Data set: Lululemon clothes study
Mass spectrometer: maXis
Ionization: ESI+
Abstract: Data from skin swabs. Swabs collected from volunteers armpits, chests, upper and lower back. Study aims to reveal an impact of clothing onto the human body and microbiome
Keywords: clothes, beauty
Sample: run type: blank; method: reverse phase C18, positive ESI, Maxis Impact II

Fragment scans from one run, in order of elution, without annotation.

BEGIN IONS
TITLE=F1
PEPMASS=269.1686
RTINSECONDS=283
99.0825 9
155.1092 21
177.0584 23
185.1244 18
189.1234 15
211.1001 13
223.1299 43
224.1351 16
229.0347 6
233.1853 10
235.1662 15
241.2085 16
247.0363 14
247.0802 11
247.1021 8
251.1884 14
251.2105 16
252.1605 14
263.0701 8
265.0928 15
269.1715 100
END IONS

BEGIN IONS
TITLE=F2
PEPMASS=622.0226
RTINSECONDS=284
85.0631 30
167.1062 32
173.1504 29
189.1125 41
226.1116 25
227.1231 46
243.1610 27
244.1246 28
248.9808 28
263.0701 23
265.1025 35
267.1167 26
269.1483 30
277.1393 25
303.1405 24
373.9533 27
379.2362 23
386.1943 27
394.0216 25
395.0896 30
395.2109 30
413.2057 41
414.2212 34
435.1167 35
451.2043 29
465.2694 24
483.2582 25
506.2957 26
577.3004 27
579.3261 27
601.8879 27
603.3101 41
605.2834 28
619.3749 47
620.4059 31
622.0256 100
END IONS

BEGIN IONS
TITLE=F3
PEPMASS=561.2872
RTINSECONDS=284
101.0607 85
123.1171 63
125.0604 59
125.0965 70
127.1110 57
133.1006 54
171.0473 54
171.1098 63
177.0557 74
189.1070 67
233.0728 65
245.1307 59
251.1285 85
259.0962 61
276.2086 54
277.1906 70
315.6736 76
319.1755 59
335.1860 63
374.1767 57
395.2322 70
397.2266 100
398.2349 67
401.2570 70
415.2320 61
416.2380 89
428.2771 59
455.2721 63
459.3050 57
505.3015 67
525.2750 80
529.2922 59
541.3007 61
543.2910 98
559.2867 65
559.3309 91
END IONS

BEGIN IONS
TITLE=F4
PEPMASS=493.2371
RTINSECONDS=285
135.0884 12
147.0784 10
165.0914 10
168.1091 14
171.1072 22
175.0997 11
187.0968 10
189.1618 13
203.1244 11
205.1132 14
221.1561 9
245.1369 13
249.1166 12
265.1350 12
274.1439 11
277.0863 12
288.9964 11
303.1960 10
317.0408 13
332.2211 11
347.2256 14
361.1257 12
371.6501 14
373.1681 16
379.1665 12
397.2460 11
419.2745 11
423.2967 9
438.2879 10
473.2503 12
477.2314 11
478.3152 10
490.2530 13
491.2578 35
491.3017 19
493.2400 100
END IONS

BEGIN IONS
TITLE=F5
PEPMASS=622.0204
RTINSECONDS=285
101.0607 42
125.1005 38
141.0930 50
167.1036 57
173.1373 37
174.9211 38
204.9735 33
227.0709 50
227.1227 33
240.1056 41
241.1591 33
255.1334 33
273.1786 36
279.2086 41
289.9531 43
304.1434 38
305.1375 34
353.1884 34
357.2382 43
371.9727 39
381.2245 37
394.9630 47
399.1853 47
413.1397 43
423.1369 38
455.9522 39
477.9713 38
499.8503 34
567.3290 62
579.3406 38
583.3005 50
586.4034 34
606.2295 43
619.3794 100
619.4161 42
620.4069 42
END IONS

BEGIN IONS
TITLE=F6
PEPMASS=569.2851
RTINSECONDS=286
135.0909 10
157.0849 10
177.0665 14
188.1144 9
189.0963 11
199.0946 12
205.0849 10
207.1377 26
213.1655 10
219.0931 9
227.1203 9
251.1211 11
266.8632 11
275.1606 11
301.0744 10
312.1033 9
318.2017 9
352.1042 14
355.2952 10
356.2079 9
357.2235 11
382.1937 9
395.2050 10
395.3197 10
396.1953 12
401.2295 15
409.2146 11
439.2520 9
453.2290 11
520.2463 11
541.3137 11
555.3735 10
567.2795 17
567.3199 21
567.3466 14
569.2915 100
END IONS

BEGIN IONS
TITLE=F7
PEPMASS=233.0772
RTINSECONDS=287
175.1004 24
214.1465 16
217.0765 20
233.0765 100
END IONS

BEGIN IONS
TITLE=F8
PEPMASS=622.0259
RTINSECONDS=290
104.1287 29
177.0876 25
178.0588 24
186.1338 25
187.1077 28
189.1125 29
214.1084 23
221.0898 28
227.1305 30
228.9142 26
238.0365 28
241.1158 23
246.9237 36
333.2019 31
361.2052 25
366.1689 26
378.2403 22
380.0939 27
385.1736 25
385.2304 30
385.3104 34
393.1209 24
393.7608 22
399.2411 24
401.2232 25
413.2154 25
469.1480 27
481.1549 22
555.3187 23
563.3658 24
583.2923 25
619.2782 25
619.3349 39
619.3937 60
620.3808 36
622.0270 100
END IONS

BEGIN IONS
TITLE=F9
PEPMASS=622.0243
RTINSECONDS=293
143.0751 23
165.0947 30
167.0650 24
171.0994 20
179.1047 28
183.1194 27
191.1170 21
191.9631 22
213.0432 23
221.1116 21
223.1716 22
227.1249 41
229.1402 23
237.0849 30
245.9389 27
277.1427 24
288.9354 23
295.2044 21
314.1786 24
315.1748 25
331.9489 26
334.1732 23
337.1760 24
419.2460 25
427.2392 21
445.2361 21
473.1766 22
503.2854 37
532.4445 23
561.3370 24
592.6215 24
594.3292 21
606.2932 23
619.3848 61
619.4465 24
622.0289 100
END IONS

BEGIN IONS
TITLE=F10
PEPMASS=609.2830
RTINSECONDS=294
139.0379 21
172.1039 18
177.0956 18
197.0821 24
209.0798 18
211.1262 22
228.1285 21
237.0942 19
249.1506 19
251.2012 17
265.2162 17
286.1159 19
295.1909 19
301.0949 20
308.1751 25
319.1863 19
333.2057 21
336.1567 21
349.2139 18
353.2035 19
367.1720 24
377.1915 21
377.2302 19
388.2480 25
409.1705 20
422.2241 24
437.2439 21
443.3306 21
463.1287 23
465.1924 18
554.2099 20
562.3455 18
590.3551 21
606.3568 20
607.3718 30
609.2853 100
END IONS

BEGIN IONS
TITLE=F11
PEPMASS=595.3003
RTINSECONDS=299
107.0817 41
109.0276 40
139.1154 61
163.0203 49
172.1195 36
181.1146 36
182.0887 44
195.1385 53
206.9055 49
209.0767 100
243.0897 37
249.1506 44
267.1624 59
268.0876 46
275.1307 47
299.0802 47
303.2898 39
305.1636 53
313.1524 44
325.1161 67
333.1693 37
377.2031 90
407.2391 43
409.2199 44
413.2006 37
435.2000 43
442.2536 37
447.2219 37
480.2425 50
494.2430 39
563.3470 44
577.3108 49
581.3846 37
583.2347 39
593.2861 37
593.3361 49
END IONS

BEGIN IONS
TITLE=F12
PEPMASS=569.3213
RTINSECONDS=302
107.0860 8
175.1005 9
181.0773 5
183.1019 6
189.1117 7
225.1555 6
233.1188 6
235.0963 9
245.1373 8
246.2205 6
249.1101 6
263.0835 7
279.1542 5
311.2210 5
331.1807 5
333.1152 8
333.1624 5
333.6752 6
358.1754 7
359.2478 7
360.1959 6
365.2288 7
375.2104 7
376.6816 5
379.1671 7
381.2238 11
384.1235 7
409.2190 19
410.2311 5
413.2578 6
423.1949 6
427.2275 7
528.2902 7
551.2749 6
567.3115 10
569.3292 100
END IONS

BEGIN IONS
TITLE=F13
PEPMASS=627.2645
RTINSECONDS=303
167.0524 22
171.0919 25
177.1594 24
190.0067 21
191.1366 20
210.1640 20
227.0646 22
227.0999 28
227.1289 20
235.1085 23
240.9585 20
243.1231 20
245.0730 31
249.0723 38
254.1074 19
268.0814 27
285.0998 25
323.1768 27
331.1880 21
337.1839 22
343.0491 20
364.2133 22
393.2242 20
415.1735 22
450.3697 23
453.0851 19
457.1809 48
458.1839 36
474.2177 22
475.1914 22
602.3337 25
609.2694 22
610.2480 22
625.3453 23
625.4202 31
627.2719 100
END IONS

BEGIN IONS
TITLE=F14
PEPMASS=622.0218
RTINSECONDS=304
111.0752 68
125.0741 65
147.0788 70
151.0737 90
179.1026 68
210.0863 100
217.1620 70
222.1500 87
248.9124 77
269.9305 73
287.1213 100
289.9323 80
295.1540 87
297.1966 93
310.1613 85
350.2277 73
355.2396 95
365.1722 68
397.1757 68
404.6962 75
409.2601 65
415.9752 68
433.2258 65
438.2141 70
445.3004 65
451.2456 73
455.9918 80
475.9893 65
508.2124 70
539.9117 77
540.0020 65
542.1676 68
548.3104 75
549.3182 77
561.3508 68
619.3677 77
END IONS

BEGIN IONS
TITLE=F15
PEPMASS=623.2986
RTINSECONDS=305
125.0964 12
127.0799 16
163.1148 13
205.1195 15
267.1630 17
284.2097 13
301.0714 14
303.1483 15
309.2010 12
317.1622 17
358.2044 12
363.2111 15
371.2443 17
372.1350 16
379.2533 13
391.2092 13
393.9674 15
395.0156 13
437.1766 16
437.2172 14
437.2445 15
439.2068 18
447.2377 13
456.2639 14
457.1491 15
461.2545 15
473.1736 18
481.2217 14
522.2386 15
529.2708 14
565.3401 12
620.2515 19
620.3908 12
621.3189 22
621.3616 15
623.3013 100
END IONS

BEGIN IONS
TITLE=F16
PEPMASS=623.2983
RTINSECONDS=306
99.0450 7
143.0896 7
183.1034 7
189.0935 6
215.0304 6
223.0945 7
242.8974 8
243.9383 9
248.9308 6
263.2029 8
277.2259 7
283.1193 6
292.9167 8
299.1528 6
307.2043 6
319.1830 8
324.1620 6
372.1037 8
380.2496 6
413.2455 6
414.9638 6
415.2275 6
435.1961 14
447.2770 7
475.9837 6
483.2414 6
505.3066 7
541.2953 9
591.3140 6
603.3358 8
607.3782 6
620.3964 7
621.2817 8
621.3160 11
621.3678 11
623.3058 100
END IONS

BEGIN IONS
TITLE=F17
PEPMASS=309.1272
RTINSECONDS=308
99.0410 19
107.0488 18
125.0983 39
126.0982 11
143.1061 16
149.0947 10
150.1055 22
155.1068 14
171.0344 8
173.1295 20
175.1425 7
193.1238 10
209.0422 15
215.0594 18
223.1270 18
227.0586 19
235.0906 20
245.0673 41
263.0800 15
264.0817 15
264.1988 14
267.1461 25
281.0887 7
281.1121 15
283.0788 19
286.0788 7
291.1604 16
291.1876 15
292.1671 17
293.1892 18
293.2199 20
298.1648 16
307.1497 20
307.1900 16
307.2284 14
309.1315 100
END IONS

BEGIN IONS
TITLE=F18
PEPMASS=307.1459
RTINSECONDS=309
91.0536 49
99.0787 68
111.1212 34
113.0504 26
119.0851 100
158.9701 60
183.1008 66
189.1265 45
193.0382 53
193.1628 57
194.2215 23
208.0646 36
221.9983 57
227.0589 64
229.1315 40
231.1435 53
239.1165 70
239.1596 79
245.0685 51
249.1446 62
251.2709 40
255.1051 68
263.0512 49
263.0768 60
263.1869 64
269.0866 49
271.1913 34
272.1399 40
291.1936 49
297.1584 68
303.1826 57
305.1345 36
END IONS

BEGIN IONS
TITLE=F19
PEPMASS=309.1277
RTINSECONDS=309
111.0793 14
113.0969 10
119.0886 24
123.0820 14
143.1087 14
149.1313 5
154.0497 15
173.0066 9
173.0668 9
188.8773 15
190.1110 10
191.0540 14
209.0482 15
211.0975 16
227.0652 9
233.1431 15
233.2465 16
235.0841 10
247.2070 13
268.0945 16
273.1066 17
290.6988 7
291.1939 30
291.2661 20
292.2049 9
293.1862 15
294.1725 10
307.1729 11
309.1298 100
END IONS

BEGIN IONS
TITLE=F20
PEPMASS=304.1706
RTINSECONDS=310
113.0584 100
114.0626 23
125.0962 25
152.0664 31
183.0388 31
193.1240 35
199.0582 29
225.1158 19
233.8430 6
245.0781 31
283.1394 29
284.1356 25
287.1749 20
291.1234 21
END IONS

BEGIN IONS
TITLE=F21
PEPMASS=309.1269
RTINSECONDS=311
97.0632 23
97.1005 18
99.0471 21
167.1039 12
177.0931 13
189.1621 14
193.0853 21
193.1157 8
193.1960 11
235.2123 17
245.0438 13
251.0721 16
259.0901 16
273.1780 15
274.1970 14
277.1961 16
293.1793 14
293.2066 16
300.1319 26
307.1590 21
307.1869 20
309.1304 100
END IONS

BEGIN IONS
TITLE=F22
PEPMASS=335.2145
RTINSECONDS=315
119.0827 8
163.1092 15
186.8380 10
195.1019 10
201.0379 17
202.1407 17
216.0270 16
244.2926 3
257.0869 12
269.1449 10
275.1999 8
281.1319 16
286.1729 17
293.0049 11
301.1949 14
302.2119 15
311.0904 8
313.1592 10
319.0851 16
319.2216 16
331.1003 11
331.1873 9
335.2191 100
END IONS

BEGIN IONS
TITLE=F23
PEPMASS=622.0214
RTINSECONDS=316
95.0488 51
143.0702 43
189.1151 41
193.1208 44
199.0971 48
209.2004 51
229.1560 44
229.9215 49
245.9294 39
267.1654 44
274.9455 51
275.1734 46
285.1093 52
319.1504 44
327.2559 48
335.1801 41
351.2708 41
352.0812 52
373.9608 41
411.2594 43
415.2308 43
417.2420 49
446.3459 49
454.1974 61
502.3108 46
503.2798 48
505.3146 41
506.1656 54
562.0144 52
591.3226 46
601.2869 41
607.2740 56
607.3493 52
619.3641 79
619.3740 100
620.3568 49
END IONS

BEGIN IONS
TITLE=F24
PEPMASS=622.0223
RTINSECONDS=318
125.0560 24
128.0737 22
145.1008 24
169.0892 22
189.1043 25
193.1293 20
206.9684 17
209.0738 20
211.1088 19
230.9858 17
249.1065 21
249.9150 22
265.9463 20
266.9312 19
278.2079 23
293.1789 22
301.0913 18
309.1326 19
332.9257 19
349.9689 22
361.2279 21
406.1867 20
409.2700 20
416.2462 18
420.2579 20
441.2112 18
455.9836 20
463.0299 22
479.3350 18
506.9592 28
540.0116 26
560.0948 20
600.9016 22
619.2236 22
620.3567 36
622.0269 100
END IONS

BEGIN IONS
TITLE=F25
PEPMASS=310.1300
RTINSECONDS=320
102.0824 54
105.0697 78
125.1028 39
139.1131 70
149.0948 33
152.9763 50
167.1089 65
168.0989 70
176.1111 41
179.1060 100
183.1438 89
185.1300 65
193.1183 48
215.1297 54
227.0591 46
245.1933 48
265.1385 50
265.2098 65
274.2034 76
277.1363 41
291.1674 67
291.1912 89
292.1877 28
293.2030 98
294.1518 22
295.2150 48
308.0250 26
310.1303 52
END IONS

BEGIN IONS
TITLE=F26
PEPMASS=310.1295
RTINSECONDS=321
93.0713 45
135.1441 45
151.1174 53
163.0713 82
176.1164 74
180.1084 55
187.0044 32
187.1106 47
191.1034 74
193.1156 71
209.1402 58
217.1176 100
227.1761 68
229.2218 53
233.0517 50
265.7614 37
273.0571 50
278.1451 61
291.2014 71
291.9223 24
293.2175 87
295.2253 34
296.2287 50
310.1309 63
END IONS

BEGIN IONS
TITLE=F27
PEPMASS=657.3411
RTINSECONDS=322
95.0178 31
123.0420 22
126.1093 23
161.0936 23
171.1046 23
188.1497 23
190.0448 20
218.9876 21
225.1065 27
227.0589 27
241.0663 20
247.1365 32
249.1442 23
283.1122 20
299.1505 23
315.1360 24
317.2039 20
334.0895 36
337.1034 100
337.2638 26
338.1063 79
339.1107 80
340.1104 58
341.1590 25
345.1580 24
397.2270 64
415.2271 28
451.2260 31
452.2347 21
469.2450 66
500.7368 28
541.3595 21
557.3270 23
637.3179 36
639.4463 21
643.4207 22
END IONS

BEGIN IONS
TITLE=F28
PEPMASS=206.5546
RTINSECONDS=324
104.9921 12
105.0333 100
150.9826 18
160.9872 19
162.9999 9
179.0016 21
182.9900 12
188.1333 23
194.9740 17
195.0797 21
197.0120 23
198.0130 21
END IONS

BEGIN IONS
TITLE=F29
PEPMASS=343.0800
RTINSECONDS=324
97.1043 9
105.0340 100
106.0304 10
149.0622 41
150.0603 9
151.0047 9
152.1153 11
169.1254 11
179.0061 9
182.1263 12
182.9711 12
194.9651 10
215.1236 12
218.9817 10
225.0109 11
226.9958 9
239.0039 17
242.0009 9
248.9808 11
250.9959 11
265.0075 13
266.0047 9
267.0192 9
281.2021 9
283.0256 41
283.0686 10
284.0250 32
285.0258 12
286.0240 15
287.0204 12
289.0098 15
300.0348 10
325.2344 11
333.1546 17
341.2914 11
343.0848 10
END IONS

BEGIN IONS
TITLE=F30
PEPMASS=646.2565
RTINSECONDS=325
105.0326 4
149.0597 100
150.0635 9
233.0578 2
267.1202 2
315.1228 48
316.1268 18
317.1301 6
332.1487 19
333.1516 3
336.9971 2
337.1041 68
337.1540 2
337.1667 3
350.2233 2
371.0862 3
420.2337 2
423.2396 3
477.2840 2
478.2329 2
491.2239 3
629.3547 2
END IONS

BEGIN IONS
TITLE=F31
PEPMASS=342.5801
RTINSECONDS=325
93.0674 23
105.0336 66
106.0436 21
109.1004 53
123.0377 16
127.1133 27
149.0603 100
150.0650 36
151.0024 23
163.0682 18
164.9560 15
178.1387 21
182.9767 20
184.0937 22
199.1382 22
201.9824 29
214.9719 18
215.1384 18
232.1254 23
234.9832 26
237.9967 18
245.0685 20
248.9810 19
263.2610 20
265.0000 36
266.0163 21
267.0132 18
280.9987 23
281.0220 18
283.0251 33
284.0366 17
285.0303 33
286.0251 15
307.1762 25
311.1329 23
323.2123 18
END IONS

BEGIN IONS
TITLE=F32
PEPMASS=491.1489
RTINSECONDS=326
105.0335 10
118.0853 8
131.0866 8
149.0616 16
160.9876 8
161.9923 11
179.0027 34
189.1648 7
196.9900 13
215.0188 7
216.0098 11
227.1252 8
253.1431 9
267.0520 24
277.1696 8
283.1696 8
293.1656 8
308.0775 9
329.1686 7
334.0961 100
334.1591 10
334.8293 7
335.0971 18
336.0922 11
337.1618 10
345.0659 8
348.2064 8
363.2144 8
371.0903 19
397.1248 10
419.2384 9
472.3416 7
474.3043 7
475.1079 20
475.2459 10
489.2840 10
END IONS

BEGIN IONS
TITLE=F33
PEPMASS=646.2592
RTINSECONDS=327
149.0315 11
149.0600 48
163.0890 8
173.1322 8
213.1102 8
221.1089 10
224.1367 10
232.0252 10
241.1283 8
259.1701 10
266.1966 9
281.1890 13
301.0674 11
313.1807 8
315.1241 28
316.1298 8
331.1787 15
332.1413 8
333.1912 8
335.1988 8
335.2263 10
337.1035 100
338.1073 10
389.1904 8
409.0618 8
413.1926 8
419.3401 8
429.2589 8
471.1994 9
487.0089 8
545.2730 10
607.3484 9
627.3380 12
629.3247 10
638.2941 9
644.3152 9
END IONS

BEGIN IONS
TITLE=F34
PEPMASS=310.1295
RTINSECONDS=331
98.0268 60
137.1003 60
161.1264 27
167.1165 44
177.1246 36
207.1346 49
225.2798 24
233.0333 58
237.1186 38
264.1307 78
276.8742 49
286.8944 42
291.1927 42
293.2095 53
293.2573 51
294.2161 47
310.1338 100
END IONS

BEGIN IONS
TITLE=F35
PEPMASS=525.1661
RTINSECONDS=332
106.0519 65
107.0530 86
151.1126 73
155.1069 73
163.1095 81
165.0789 62
167.1090 68
175.1137 62
195.1050 68
197.1325 59
212.0911 57
215.1502 78
229.1435 92
257.0203 73
268.1596 84
281.1190 100
289.1186 78
325.2421 65
333.0896 73
340.2478 62
360.2754 68
361.2829 76
376.1637 78
393.1845 73
393.2635 70
412.2260 92
465.2615 62
478.2201 62
481.3433 100
502.7314 84
505.3424 70
510.3194 86
518.9482 65
522.5611 62
523.1394 70
523.2998 65
END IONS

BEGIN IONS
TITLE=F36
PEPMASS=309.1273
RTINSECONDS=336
93.0674 7
99.0806 9
151.1075 9
153.1265 7
189.1125 8
191.1858 9
193.1237 12
197.0932 12
211.1696 7
213.0403 11
241.1096 11
275.2000 11
276.2185 7
291.1909 9
292.2522 11
293.2084 44
301.1605 17
307.1446 10
309.1304 100
END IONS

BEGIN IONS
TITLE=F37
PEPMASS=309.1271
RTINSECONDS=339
85.0649 15
99.0806 11
116.0662 11
122.0940 8
153.0895 14
275.1964 10
276.8676 10
289.7348 5
291.1943 11
291.2580 27
293.2129 24
299.1558 8
307.1913 11
309.1298 100
END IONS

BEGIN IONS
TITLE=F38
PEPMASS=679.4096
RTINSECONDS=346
109.1027 14
127.1157 15
133.0986 19
137.1356 18
161.0914 14
163.1160 15
183.1143 26
207.0949 15
208.1250 32
251.1038 16
325.1813 17
337.1594 14
355.1042 16
369.1672 17
386.0347 15
427.1907 14
439.2691 18
439.3526 14
448.2382 15
453.2611 17
491.3305 19
492.3021 25
499.2327 16
504.2734 19
515.3211 15
521.1921 17
524.2701 18
529.1925 16
616.2650 21
642.4043 15
658.7629 18
659.4410 14
676.4174 21
677.1265 15
677.3715 28
679.4113 100
END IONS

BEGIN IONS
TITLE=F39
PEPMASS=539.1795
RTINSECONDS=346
93.0712 93
99.0449 63
107.0879 53
150.0542 81
167.0830 100
177.0902 56
189.1344 81
204.1446 51
207.1403 58
219.1026 56
227.1477 67
235.0898 60
242.1559 63
243.1268 60
267.1036 47
269.1744 56
272.9251 63
275.1735 56
287.0597 56
293.6940 56
325.2093 56
335.2188 53
347.1031 74
363.0317 53
395.2321 49
396.3177 51
426.2312 65
447.3185 49
483.2407 53
496.0729 49
499.3740 58
504.3528 93
523.3710 58
536.3760 72
537.1788 49
537.3451 93
END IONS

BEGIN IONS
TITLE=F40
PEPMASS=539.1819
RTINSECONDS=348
95.0839 8
109.0630 8
111.0792 9
125.0939 7
145.0999 7
196.1020 9
209.0854 7
211.1379 7
220.0500 12
229.1554 10
233.1520 11
245.1371 9
249.1035 7
261.2003 11
265.1838 8
267.1494 7
283.1928 9
325.2276 9
339.2272 8
361.1675 8
380.2067 8
392.3042 8
393.1925 8
409.0900 7
427.1613 7
449.3134 7
454.3295 7
507.2914 9
507.3415 7
509.1366 10
516.2928 7
525.3552 9
537.2996 12
537.3423 21
537.4008 8
539.1853 100
END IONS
